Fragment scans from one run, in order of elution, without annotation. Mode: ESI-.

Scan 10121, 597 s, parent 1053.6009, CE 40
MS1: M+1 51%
strong (>30%): 300.981 301.039
medium (5-30%): 286.233 523.670 739.721

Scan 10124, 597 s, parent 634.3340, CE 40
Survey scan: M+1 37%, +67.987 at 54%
strong (>30%): 112.985 215.213 215.240 300.990
medium (5-30%): 96.972 135.971 412.697 579.589 579.703

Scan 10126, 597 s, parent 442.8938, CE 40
strong (>30%): 102.956 109.065 238.932 300.981
medium (5-30%): 107.050 112.985 170.945 289.257 301.023 306.923 325.292 399.325
weak (<5%): 50.965 350.732

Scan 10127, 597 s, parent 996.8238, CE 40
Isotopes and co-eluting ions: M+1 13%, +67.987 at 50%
strong (>30%): 214.004 214.031 300.981
medium (5-30%): 90.877 133.875 190.173 756.842 792.100

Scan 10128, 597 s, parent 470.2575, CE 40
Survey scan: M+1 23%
strong (>30%): 129.976 300.991 470.255
medium (5-30%): 61.988 322.771 436.898

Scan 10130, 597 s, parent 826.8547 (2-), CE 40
strong (>30%): 279.233 766.540
medium (5-30%): 214.368 214.395 277.218 281.248
weak (<5%): 168.042 279.268 301.006 766.699

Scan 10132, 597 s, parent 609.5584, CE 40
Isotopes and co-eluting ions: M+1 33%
strong (>30%): 217.208 300.996 301.061 378.714 426.780 503.912

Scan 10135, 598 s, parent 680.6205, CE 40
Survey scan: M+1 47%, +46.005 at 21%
strong (>30%): 337.347 680.622
medium (5-30%): 223.208 253.219 383.353
weak (<5%): 73.029 126.113 154.921 295.075 300.979 365.343 426.395 438.396

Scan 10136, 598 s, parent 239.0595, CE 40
strong (>30%): 223.028
medium (5-30%): 74.990 91.021 102.956
weak (<5%): 112.985 149.009 206.999 222.992 239.063

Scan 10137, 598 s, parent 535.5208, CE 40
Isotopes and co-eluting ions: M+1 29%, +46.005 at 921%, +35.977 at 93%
strong (>30%): 297.291 535.521
medium (5-30%): 254.250 300.984
weak (<5%): 88.965 130.102 197.980 268.263

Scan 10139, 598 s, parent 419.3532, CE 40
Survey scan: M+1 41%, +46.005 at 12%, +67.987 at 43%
strong (>30%): 419.354
medium (5-30%): 214.208
weak (<5%): 81.034 91.929 93.866 122.038 136.177 142.851 149.160 183.843 193.767 278.955 290.993 300.974 301.014 308.740 378.993 416.654

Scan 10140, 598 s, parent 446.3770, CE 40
strong (>30%): 146.960 174.955 242.943
medium (5-30%): 163.076 300.968 301.009
weak (<5%): 118.966 176.086 228.263 242.223 310.934 429.482

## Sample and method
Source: Triticum aestivum
MS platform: Thermo Q Exactive HF-X Orbitrap
Study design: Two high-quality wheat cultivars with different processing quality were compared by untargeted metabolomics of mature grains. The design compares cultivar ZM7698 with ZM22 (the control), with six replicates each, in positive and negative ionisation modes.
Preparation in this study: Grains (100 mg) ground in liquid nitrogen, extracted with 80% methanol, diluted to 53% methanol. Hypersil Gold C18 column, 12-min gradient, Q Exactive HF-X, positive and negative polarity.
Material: grain
Extract: 80% methanol
Method: negative polarity, C18
Strain: Zhengmai 7698
Dataset: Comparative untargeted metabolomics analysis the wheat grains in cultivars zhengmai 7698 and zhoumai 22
